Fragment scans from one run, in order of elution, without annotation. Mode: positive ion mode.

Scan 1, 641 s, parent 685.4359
123.1153 15
189.1650 10
314.2455 12
335.9671 8
361.2438 12
363.8324 6
380.2381 13
400.3146 10
449.1349 10
506.8420 4
554.3976 8
562.3976 13
615.4803 15
615.5115 17
616.4875 11
618.5104 7
620.6068 8
671.8098 13
681.5199 8
681.9842 6
682.2717 5
682.5177 8
685.4337 100

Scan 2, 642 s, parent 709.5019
303.2308 5
339.2225 6
351.1618 5
433.3015 5
495.2774 5
496.2187 5
496.2595 11
528.3943 5
551.3239 28
552.3312 9
607.3978 11
613.4215 5
626.9352 4
641.5090 100
642.5162 29
663.4429 12
671.7365 10
686.7643 6
687.5131 8
705.8036 6
706.1446 5
706.4672 6
707.5048 6

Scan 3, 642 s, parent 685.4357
107.0850 11
162.0736 10
169.9940 10
218.1838 8
237.1006 4
304.1477 9
306.1732 5
312.1572 4
353.1618 5
354.2062 6
389.2509 5
400.3065 8
464.0431 6
546.2648 4
601.9603 5
611.3838 7
615.4961 25
616.4951 12
620.9600 4
627.5511 8
682.2569 4
682.5649 5
683.2608 6
683.6257 10
685.4337 100

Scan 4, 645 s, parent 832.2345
123.1121 13
133.9730 13
149.0422 11
164.1148 12
167.0622 11
207.0318 11
239.0905 12
281.0480 31
287.0229 15
299.0645 26
341.0177 17
355.0684 100
356.0769 30
357.0679 37
358.0692 13
359.0023 12
359.0310 15
415.0379 14
416.0320 17
422.2393 12
429.0753 19
431.1479 15
440.2143 20
499.0555 12
549.0458 12
590.3550 11
603.5193 11
768.8824 12

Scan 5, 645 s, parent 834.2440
120.9647 16
149.0413 34
174.9538 21
207.0307 16
221.0816 52
225.0459 21
236.0319 18
239.0998 29
241.0981 16
267.9961 28
281.0506 52
283.0853 24
284.9973 24
299.0605 23
304.9820 19
327.9753 23
341.0157 40
355.0684 100
356.0685 52
357.0750 24
391.2824 26
431.0804 18
503.1083 37
552.2623 18
766.5049 20
831.6136 29
832.5154 55
832.5996 16

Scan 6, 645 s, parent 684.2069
147.0651 10
147.0778 11
149.0430 26
151.0355 10
167.0514 10
223.0622 10
225.0415 50
226.0427 10
227.0309 10
239.0953 9
240.0865 12
281.0512 36
285.0092 19
295.0985 9
299.0616 16
303.0287 11
341.0166 100
342.0209 28
343.0125 21
345.9745 10
355.0706 55
357.0671 19
359.0249 46
360.0205 16
429.0856 33
430.0976 29
431.0938 15
681.2769 12

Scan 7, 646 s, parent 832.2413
147.0659 40
149.0468 54
167.0554 48
191.0029 32
207.0329 34
221.0818 47
225.0488 35
239.0968 61
240.0909 33
265.0901 31
267.0900 55
285.0071 61
285.0881 31
299.0684 47
315.3004 28
326.9636 40
355.0677 100
356.0763 53
357.0584 58
359.0322 47
373.0870 48
474.9850 28
489.0531 46
503.1108 34
504.1010 28
561.0345 28
667.3297 33
721.4852 40

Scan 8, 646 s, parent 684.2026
147.0685 17
149.0439 18
167.0548 15
207.0327 15
221.0810 27
223.0614 14
225.0417 45
226.0430 14
239.0947 46
267.0027 21
285.0103 32
299.0610 34
341.0179 100
342.0260 30
343.0182 19
355.0717 53
356.0777 28
357.0615 21
357.0921 13
359.0279 73
360.0259 17
361.0282 20
401.9878 12
415.0429 14
429.0901 70
430.0938 22
431.0908 40
681.2852 17

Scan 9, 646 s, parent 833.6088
138.0526 7
167.0476 8
167.9907 6
204.0542 5
207.0305 10
221.0796 20
225.0473 11
226.0546 5
239.0907 12
241.0896 8
258.0065 7
267.0810 9
299.0582 20
300.0630 6
301.0567 9
355.0743 19
400.9778 7
415.0237 9
418.0414 6
429.0896 5
439.2106 9
468.1890 5
550.3604 6
621.4810 6
661.4679 6
773.6039 10
831.5808 13
833.6133 100

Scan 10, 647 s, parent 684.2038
147.0594 18
149.0437 28
167.0548 26
207.0332 26
223.0822 16
225.0427 42
226.0416 31
239.0914 50
267.0006 27
281.0528 31
282.0601 17
285.0122 26
299.0604 26
303.0233 15
341.0192 79
342.0161 20
343.0175 24
355.0682 96
356.0663 32
357.0633 12
359.0267 100
360.0285 32
361.0330 18
418.9890 23
429.0945 69
430.0870 25
431.0897 12
684.1984 18

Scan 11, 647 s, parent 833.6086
221.0951 23
225.0435 51
236.0322 40
239.0955 55
243.0448 22
258.0145 22
267.0888 100
273.1969 23
281.0496 44
282.0536 26
285.0950 88
299.0568 31
300.0605 31
341.0172 37
355.0770 60
356.0674 29
358.0765 28
359.0309 23
360.0452 25
415.0370 37
417.3088 28
448.3077 22
554.3124 22
577.2564 29
662.4686 22
719.4589 32
773.5678 46
831.6097 53

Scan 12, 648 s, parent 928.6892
167.1394 14
230.0404 15
259.2075 15
265.2619 10
272.1775 18
331.2286 17
337.1812 13
362.1657 18
400.2894 15
491.2605 10
551.5154 18
621.0341 11
622.5125 11
641.0237 10
651.4935 14
661.4276 10
720.6218 10
756.5250 10
762.4763 17
795.3416 12
868.6703 10
870.6704 10
870.7346 12
893.0663 12
924.6821 13
925.6983 20
926.6543 31
928.6940 100

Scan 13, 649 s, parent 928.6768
107.0840 71
133.1011 54
215.1046 56
261.1714 89
334.1436 52
339.2206 40
343.2164 74
362.1587 43
402.2620 44
404.2817 50
510.0616 69
627.1547 60
701.4410 57
744.4973 47
759.4678 52
763.2607 40
767.0906 62
815.5508 42
817.4924 48
844.7256 40
861.9813 52
868.6029 49
868.7037 52
869.6850 98
872.6794 52
873.6229 55
924.1061 53
926.6854 100

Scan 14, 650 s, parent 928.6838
168.0716 12
287.0844 10
323.1054 16
337.1630 7
342.1302 11
355.0694 10
362.1246 8
372.0862 10
381.1669 11
425.2027 10
446.9522 7
526.9622 7
573.3244 7
604.5142 9
644.5153 10
729.6509 14
814.5388 6
816.5571 7
817.5468 13
840.6113 8
868.6422 24
869.6495 13
907.9964 11
914.6902 8
924.5400 7
925.2667 8
926.6523 23
928.6793 100

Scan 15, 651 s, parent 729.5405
115.9622 9
189.0022 8
205.0454 5
275.1392 9
335.1528 5
335.2177 6
337.1505 5
358.2226 5
415.2353 3
449.3014 5
456.3387 8
457.0558 4
459.1483 10
494.3541 5
543.8106 3
558.9443 4
681.3154 8
685.4410 12
686.4322 17
688.9954 4
704.4443 3
712.5201 5
725.5807 5
727.5642 4
727.9658 23
729.5400 100

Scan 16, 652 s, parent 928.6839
140.9692 7
151.1529 10
270.1424 10
281.0449 13
317.1618 8
323.0991 9
334.1512 8
340.1804 7
360.1401 9
393.2153 7
394.1875 9
438.2200 7
550.1177 7
575.4972 7
603.5348 20
613.4775 6
648.4572 7
673.4915 15
762.5135 13
818.5503 8
868.6434 10
868.6978 9
869.6613 9
870.6520 13
924.7263 7
925.7845 8
926.6600 9
928.6812 100

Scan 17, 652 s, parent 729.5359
133.0938 13
226.0422 18
229.0286 13
256.0605 10
281.0338 10
330.8413 10
337.1704 13
347.1947 17
435.1992 11
564.9422 15
581.1439 10
626.9818 12
664.0190 10
669.6198 13
675.4278 15
685.0429 13
685.4346 26
686.4346 27
698.4493 20
706.4739 18
707.1399 19
708.5425 10
712.5371 9
725.5645 11
727.4630 52
727.5511 21
727.9703 20
729.5351 100

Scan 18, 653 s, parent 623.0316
113.9632 8
207.9798 6
227.9586 7
228.9009 7
269.9321 14
289.9413 21
291.9398 8
311.9405 14
331.9449 13
352.9462 11
353.9508 7
391.9787 8
393.9681 25
394.0099 9
413.9719 12
415.9729 24
416.9444 14
431.9921 9
455.9835 20
475.9861 12
477.9907 44
478.9931 10
495.9982 8
540.0013 78
541.0197 8
558.0148 12
559.0229 8
623.0283 100

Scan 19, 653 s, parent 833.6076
159.9777 16
174.0785 11
236.0297 17
239.0846 10
240.9994 10
249.0708 36
258.0143 25
267.0843 30
283.0748 10
295.1315 13
356.0675 14
415.2275 11
416.2170 14
497.4621 14
554.3085 11
576.2655 27
601.5195 16
613.4296 13
671.4830 11
719.4337 15
721.4733 29
756.4984 13
766.5995 10
776.0745 9
830.0194 11
831.5912 41
831.6703 18
833.6083 100

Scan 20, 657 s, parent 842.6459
173.0390 43
226.9438 39
278.2203 36
285.1936 45
323.2275 23
333.1517 36
335.1864 44
350.2089 26
367.2017 39
368.1615 27
369.2120 21
375.0553 19
380.1397 18
388.2353 26
433.0114 27
471.1641 31
473.9148 25
616.3965 28
627.5146 26
647.4166 30
683.9207 23
728.5480 29
730.5321 45
730.5617 69
785.6716 26
839.5497 22
840.6346 100
840.6904 27

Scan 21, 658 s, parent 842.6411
115.9636 5
121.0566 6
169.0166 7
226.9475 13
270.0087 9
472.1607 5
472.2211 7
473.1385 6
473.1683 7
477.0961 6
571.7036 5
604.0621 5
618.3876 7
719.4847 9
729.5007 9
730.5262 11
731.4925 6
738.9924 5
752.5151 6
782.5999 6
786.4778 5
786.5603 7
790.4817 7
797.4352 5
839.7225 5
840.4591 8
840.6378 30
842.6447 100

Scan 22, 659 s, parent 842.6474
135.9705 4
156.9782 6
297.0999 5
315.9516 4
331.3388 5
342.0102 6
417.2511 4
425.0270 3
470.0211 7
477.3014 4
509.2424 3
570.0719 5
601.0460 6
604.5370 4
677.4431 4
703.5502 4
709.1777 5
723.1265 4
728.3093 4
730.5269 16
731.5201 5
786.4999 5
818.8906 7
822.2166 6
840.6508 19
840.8977 6
840.9761 3
842.6479 100

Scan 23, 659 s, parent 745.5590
152.1530 4
167.9899 4
192.1273 3
194.9958 4
211.0949 4
216.9144 4
308.1250 3
321.1966 4
365.1906 3
421.1715 3
511.3799 2
521.3068 10
522.3137 4
601.5122 3
602.4962 5
603.5245 4
630.9061 3
633.4456 21
634.4308 5
634.5480 3
635.4224 3
635.4590 5
731.0400 4
742.9930 4
743.4365 5
743.5008 5
743.5565 4
745.5529 100

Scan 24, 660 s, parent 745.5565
167.9823 2
181.0101 3
194.9996 2
239.0473 3
257.0648 2
314.1041 2
335.2130 2
349.2326 2
409.1747 3
411.0893 2
455.0653 3
478.1711 2
509.9103 2
521.3010 14
522.2935 4
599.5004 2
602.4988 2
610.4775 2
633.4273 14
633.5420 2
634.4285 4
635.4391 4
636.4386 4
679.0453 2
737.5451 2
743.5182 3
743.5803 3
745.5506 100

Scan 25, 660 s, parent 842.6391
186.0518 7
217.1076 5
225.2135 5
237.0354 6
311.0561 6
351.2197 5
404.2343 4
428.9763 4
448.0606 5
477.3313 4
492.3213 6
560.4005 8
583.4658 4
659.3978 4
673.4955 3
706.4940 4
707.1906 6
729.4828 6
730.5070 20
730.5601 10
737.9987 6
782.3718 5
785.5839 3
798.0572 3
823.5359 4
839.5556 6
840.6086 13
842.6458 100

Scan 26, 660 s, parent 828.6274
200.1130 13
207.1348 22
267.0765 9
291.9909 11
326.9939 9
337.1503 9
355.0631 18
391.2823 23
394.2224 13
397.1409 14
439.2161 9
480.3213 14
481.3218 13
530.2762 13
569.4125 19
575.4247 14
576.4324 18
637.5046 11
677.9161 9
699.3824 16
708.1805 9
716.4915 24
716.6486 15
741.5173 11
763.9785 14
771.5414 9
824.5066 13
828.6165 100

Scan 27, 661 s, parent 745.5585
175.1012 3
178.0598 2
326.1754 2
355.0630 3
377.3344 4
409.1746 9
411.1953 3
463.2917 2
505.0266 3
505.2800 3
521.3043 21
522.2476 4
522.3143 6
523.3212 6
537.0036 2
600.5551 2
633.3032 6
633.3449 3
633.4349 42
633.6462 3
634.3561 5
634.4305 14
635.4440 7
659.2610 6
687.9445 4
742.5675 2
743.4586 5
745.5596 100

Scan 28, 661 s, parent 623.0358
102.1213 8
125.9937 10
211.0416 9
248.9890 8
265.9507 10
269.9299 10
271.9454 8
287.9492 13
289.9789 8
292.0099 10
310.0128 8
332.9532 8
351.0222 8
353.9449 11
354.9457 10
391.9313 9
393.9726 20
413.9700 14
456.0096 15
457.9991 8
467.0677 8
476.0031 21
477.9838 20
486.9805 8
540.0093 71
541.0057 22
557.9973 13
623.0270 100

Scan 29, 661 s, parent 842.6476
125.1326 9
236.0291 6
260.1245 4
305.2034 5
330.1348 5
391.2750 7
488.1767 4
499.9539 3
506.2493 4
509.3847 7
554.9961 5
557.3203 5
587.2422 6
588.2213 5
616.3811 3
723.9304 4
730.5155 10
731.4860 4
734.5061 5
822.8987 6
823.6842 6
838.2766 3
839.1914 6
839.3973 3
839.9707 6
840.6213 12
840.6965 3
842.6419 100

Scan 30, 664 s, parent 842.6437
147.0219 4
237.0294 5
281.1014 4
340.1365 3
351.2139 4
376.1204 4
420.2698 5
557.0944 3
584.0215 4
601.3822 3
604.4342 4
612.3998 4
618.3865 6
635.2529 4
715.1510 3
725.4818 7
727.7302 4
728.4954 5
730.5245 14
730.5949 3
731.5374 7
732.5671 5
734.5064 5
772.5812 4
791.5890 3
840.4594 5
840.6219 32
842.6439 100

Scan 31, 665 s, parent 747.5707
166.0472 3
170.0886 2
271.1462 2
297.0140 1
365.1727 1
409.1846 2
414.3312 2
505.4235 2
521.2615 2
521.2879 2
523.3268 5
524.3245 2
533.0462 2
633.4492 4
634.4498 5
635.3325 3
635.4449 17
636.4639 5
637.4513 2
655.3214 1
659.2955 2
661.9482 2
663.9943 2
681.3045 2
745.4250 2
745.5579 22
745.6846 2
747.5723 100

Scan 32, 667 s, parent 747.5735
245.1571 1
323.1278 2
378.2816 2
409.1761 1
445.2746 2
479.2866 2
491.3326 2
505.3005 2
521.3068 3
523.3328 4
587.4028 2
593.1636 1
610.5414 1
633.4423 5
634.4092 2
635.3299 2
635.4552 18
636.3884 1
636.4617 7
637.3745 1
637.4439 2
648.2264 2
683.6413 2
744.0905 3
745.5258 8
745.5745 9
745.7891 1
747.5757 100

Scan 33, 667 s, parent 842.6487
153.0918 14
241.0786 8
406.2603 7
409.2350 7
457.2012 7
503.4308 7
514.0512 11
541.1577 6
616.3770 3
618.9816 4
619.3981 5
630.5497 6
639.3722 7
729.4995 8
730.5447 4
731.5243 15
732.5439 4
787.6266 12
792.8854 5
797.3406 4
803.0189 7
840.6241 24
842.6550 100

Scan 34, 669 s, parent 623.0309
123.0951 7
191.0300 8
191.9564 9
215.0112 7
229.0485 8
230.9681 7
269.9777 7
290.9274 7
311.0062 7
313.2442 7
347.9825 7
352.9380 7
365.9673 7
393.9233 8
395.9606 8
413.7646 7
415.9655 9
455.9854 26
457.9832 15
475.9932 24
476.9659 10
476.9977 8
477.9907 28
480.0124 7
540.0027 75
557.9777 8
558.0193 24
623.0283 100

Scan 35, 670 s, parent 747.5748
130.9839 3
201.8403 2
287.1483 3
459.3066 2
483.8488 3
492.3182 3
503.2958 4
521.3045 11
523.2892 3
523.3287 3
525.3223 3
529.8209 3
618.5032 3
633.4271 11
634.4369 3
635.3353 2
635.4471 28
636.4696 4
637.4046 3
637.4475 5
638.4384 3
743.5076 4
743.6246 2
744.5026 5
745.0496 4
745.4341 2
745.5591 41
747.5718 100

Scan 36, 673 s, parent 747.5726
392.1843 4
503.3028 6
521.3086 7
523.3306 5
524.3353 5
633.4320 21
634.4350 11
635.4383 16
745.5580 100
745.7176 5
747.5700 78

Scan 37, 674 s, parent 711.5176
207.0576 12
447.3065 11
495.2809 6
496.2841 9
573.4821 10
607.3939 7
608.3748 11
641.4163 10
643.5237 100
644.5180 26
645.5239 15
673.0117 15
675.2802 5
709.2464 12
709.6175 7

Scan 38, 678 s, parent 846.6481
115.9650 6
192.0723 11
226.9498 7
329.2438 6
355.0643 4
421.2261 6
452.0786 6
476.3008 6
561.3788 6
577.2720 5
587.0270 3
604.4537 3
632.5179 4
654.3134 4
681.2822 5
707.1553 4
716.9474 6
734.4926 7
778.3201 6
801.3278 3
842.5504 5
842.6234 9
842.6547 11
843.5646 7
843.6037 7
843.6699 10
843.9543 6
846.6461 100

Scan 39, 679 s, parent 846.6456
131.0259 7
156.9937 10
265.0700 8
282.0981 7
285.0074 10
310.2773 5
321.2510 5
321.2766 7
337.1647 12
439.2121 8
467.3106 7
521.3250 5
570.2839 7
574.9769 9
633.5083 7
673.4638 7
707.0027 6
717.4635 10
734.5146 11
735.5100 7
767.6984 5
780.5744 6
822.0627 5
843.1142 8
843.5071 8
844.0402 17
845.0728 15
846.6368 100

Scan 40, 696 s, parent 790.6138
124.0336 7
177.0942 8
184.0686 8
302.2164 6
348.3188 5
362.2742 5
420.2688 20
500.2606 5
506.2531 8
570.9625 5
576.4956 4
577.5044 6
710.0278 4
722.6271 100
723.5659 4
723.6300 24
724.6283 17
751.0329 5
787.5938 5
788.0747 4

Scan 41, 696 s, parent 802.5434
146.9815 100
147.0176 12
171.0323 18
263.2313 12
296.9959 18
358.1852 10
364.1914 18
449.2276 9
463.1866 9
575.4753 6
619.4755 13
620.4586 25
621.5654 9
621.7523 6
622.0333 8
734.6787 12
737.4724 5
743.4512 11
744.4797 6
754.4385 8
756.4529 5
759.0168 9
800.4322 6

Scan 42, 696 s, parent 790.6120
167.9787 6
176.0176 6
184.0726 6
217.0310 5
290.1039 4
373.3206 6
420.2569 11
421.2713 6
479.3893 5
513.8910 5
566.3489 6
575.5053 10
575.5405 6
577.5168 5
646.2693 4
654.4228 4
721.6291 5
722.5411 6
722.6233 100
723.6230 53
724.6133 10
724.6523 6
725.7133 5
726.5862 4
748.9664 4
787.0333 4
788.2107 4
788.5201 6

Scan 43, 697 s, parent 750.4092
164.0128 4
251.0872 4
273.0676 4
321.2647 4
394.3224 5
523.2230 4
689.7218 5
694.3596 11
709.3787 100
709.6373 4
710.3881 48
710.4490 9
711.3815 52
711.4593 5
712.3671 10
713.3802 8
713.4395 8
748.4789 5

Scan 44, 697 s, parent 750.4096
695.3471 5
709.3832 100
710.3884 34
711.3814 45
712.3803 17
713.3813 8

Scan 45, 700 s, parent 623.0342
111.0770 15
125.9905 12
186.9634 12
193.0829 18
227.9250 11
229.9213 12
270.9945 12
290.9287 12
309.9577 13
310.9948 13
331.9513 11
351.9540 14
373.9600 13
393.9710 42
395.9570 17
413.9703 19
415.9700 33
416.0463 13
455.9835 17
476.0012 20
477.9893 38
528.4217 19
540.0087 100
558.0222 20
559.0006 12
573.4051 13
601.0256 13
620.6268 12

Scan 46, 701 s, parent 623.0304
212.9153 7
251.9182 8
270.9790 6
274.9299 6
287.9676 7
289.9453 8
291.9304 6
292.9270 7
308.9308 6
331.9441 14
353.9576 9
354.9533 13
393.0478 9
393.9963 9
395.9752 6
413.9840 15
415.9836 12
416.9474 11
423.1333 6
455.9824 22
458.9362 6
477.9928 26
539.0024 6
540.0068 65
540.9951 13
558.0214 20
620.3705 11
623.0352 100

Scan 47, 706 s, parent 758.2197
147.0625 15
150.0440 19
164.0061 15
184.0696 16
221.0789 23
225.0403 25
226.0201 14
239.0894 45
281.0505 100
299.0616 44
341.0170 27
343.0162 27
355.0231 15
355.0652 48
359.0243 27
415.0315 50
416.0299 26
417.0368 29
429.0011 17
429.0319 17
429.0910 23
429.1056 24
503.1072 24
504.1103 25
621.4889 17
693.3769 15
756.4900 58
758.2164 19

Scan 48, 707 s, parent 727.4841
141.0190 18
152.1549 26
175.9571 8
253.0545 9
333.2101 16
339.1628 6
366.9714 6
394.7352 13
458.3464 13
467.0333 10
561.4795 9
587.2512 7
587.5424 12
594.9922 11
644.9428 11
657.5093 14
669.5785 8
685.4117 19
686.4406 20
724.8525 16
725.1756 12
725.4579 27
725.5339 24
725.8401 16
727.4844 100

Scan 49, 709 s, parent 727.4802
117.9597 12
127.1433 11
150.1018 9
227.0346 10
257.1142 14
366.1894 6
406.0842 3
447.3174 4
583.4650 6
669.4690 7
683.4501 13
685.0344 6
686.3740 6
686.4639 8
694.9177 7
720.6887 10
724.8318 30
725.1624 38
725.4973 15
727.4812 100

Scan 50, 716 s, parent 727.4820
271.8974 4
337.1603 4
379.3320 3
383.1512 3
460.9585 4
509.2509 2
595.9352 3
639.4847 2
674.4247 3
683.0181 2
685.4335 8
724.8342 7
725.1222 4
725.1689 4
725.4957 9
725.5712 6
725.8428 3
727.4852 100

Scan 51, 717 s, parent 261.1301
123.0416 9
146.0688 13
152.9776 6
161.0739 8
162.0879 10
188.1015 8
200.1472 10
203.8853 14
238.8763 9
243.0962 17
261.1292 100

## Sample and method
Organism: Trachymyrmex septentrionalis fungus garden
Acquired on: maXis
Extract: DCM:MeOH 2:1
Material: fungus garden
Method: C18 UHPLC, maXis Q-TOF ESI
Title: 20180213 NSF FGA metadata MassIVE
